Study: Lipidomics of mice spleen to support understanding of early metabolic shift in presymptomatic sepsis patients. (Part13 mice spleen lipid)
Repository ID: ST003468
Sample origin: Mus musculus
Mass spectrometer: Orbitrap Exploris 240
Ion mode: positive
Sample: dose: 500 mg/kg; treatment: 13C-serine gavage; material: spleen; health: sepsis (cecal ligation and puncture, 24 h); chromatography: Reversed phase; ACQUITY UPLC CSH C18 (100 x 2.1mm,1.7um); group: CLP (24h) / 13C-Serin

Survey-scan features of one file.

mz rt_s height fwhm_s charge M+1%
1386.289 851 3.6e6 26 - -
1067.643 851 1.2e6 3 - -
389.397 851 1.1e6 6 - -
1265.331 851 8.3e5 5 - -
1445.379 851 6.1e5 7 1 127
1282.369 852 2.8e6 10 1 67
758.258 852 2.7e6 4 1 69
706.598 852 2.1e6 5 1 56
1140.730 852 2.1e6 3 1 68
268.979 852 1.2e6 3 - -
285.010 852 9.5e5 3 - -
565.567 852 8.7e5 8 - -
841.714 852 8.6e5 6 - -
818.663 852 7.4e5 6 - -
445.120 852 6.5e5 8 - -
297.082 852 5.8e5 7 - -
1315.293 853 4.1e6 3 1 104
1294.566 853 4.1e6 3 1 96
1280.365 853 2.7e6 10 - -
299.062 853 2.6e6 3 - -
203.086 853 2.5e6 4 - -
1259.323 853 2.3e6 3 1 94
1296.624 853 2.2e6 3 1 72
359.028 853 2.1e6 3 - -
1279.341 853 1.9e6 3 - -
1294.625 853 1.8e6 3 - -
355.070 853 1.6e6 4 - -
324.097 853 1.3e6 3 - -
323.847 853 9.0e5 3 - -
323.597 853 9.0e5 3 - -
711.555 853 8.8e5 5 - -
324.346 853 8.7e5 3 - -
323.835 853 7.5e5 3 - -
1146.332 853 6.3e5 7 - -
1234.371 853 5.6e5 6 - -
1296.524 853 3.0e6 3 1 85
1335.392 853 2.6e6 5 - -
1321.379 853 2.0e6 4 - -
634.613 853 1.2e6 4 1 60
1310.383 853 9.5e5 4 - -
1308.384 853 7.9e5 4 - -
570.458 853 6.3e5 6 - -
610.624 853 5.7e5 17 - -
225.043 853 5.7e5 4 - -
837.682 854 3.1e6 4 1 58
870.695 854 1.6e6 6 - -
792.672 854 1.2e6 7 - -
1413.376 854 9.1e5 6 1 114
1361.306 854 7.0e5 6 - -
1191.259 854 5.1e5 16 - -
1281.370 855 3.0e6 10 - -
1200.071 855 1.6e6 3 1 68
1356.322 855 1.1e6 9 - -
1412.377 855 5.6e5 6 - -
1204.371 855 4.5e5 3 - -
597.545 855 1.5e6 4 - -
1480.242 855 1.0e6 27 - -
681.496 855 8.8e5 3 - -
1150.312 855 8.0e5 5 - -
1253.333 855 3.8e5 7 - -
656.619 856 2.0e6 3 1 36
313.274 856 1.3e6 3 - -
642.602 856 1.3e6 4 1 49
687.514 856 1.2e6 4 1 59
341.305 856 1.2e6 3 - -
1232.042 856 1.1e6 3 1 82
674.608 856 7.4e5 4 1 55
670.634 856 5.4e5 3 - -
797.627 856 4.5e5 3 - -
1193.256 856 4.1e5 20 - -
677.487 856 3.6e5 4 - -
750.407 857 1.2e6 4 1 52
1309.303 857 1.0e6 5 1 75
1308.300 857 7.1e5 6 - -
749.485 857 5.3e5 3 - -
705.502 857 4.8e5 5 - -
894.695 857 2.8e6 4 1 63
1084.305 857 1.3e6 3 1 77
1242.082 857 1.2e6 3 1 61
1100.324 857 1.1e6 5 1 63
1287.275 857 7.1e5 7 - -
1333.223 857 6.3e5 16 - -
1098.322 857 6.2e5 5 - -
1161.283 857 4.4e5 10 1 87
1274.253 857 3.9e5 5 - -
679.563 857 3.9e5 4 - -
1252.330 857 3.5e5 6 - -
1112.340 858 3.0e6 4 1 85
1122.241 858 2.1e6 8 - -
721.596 858 1.6e6 4 1 53
1115.225 858 1.1e6 3 - -
1099.327 858 9.5e5 5 - -
1342.334 858 7.6e5 5 - -
1147.266 858 6.3e5 10 - -
963.713 858 5.3e5 4 2 150
1340.332 858 5.1e5 5 1 108
1178.300 858 4.5e5 8 - -
1124.238 858 3.9e5 7 - -
706.503 858 3.6e5 5 - -
1234.385 858 3.6e5 3 - -
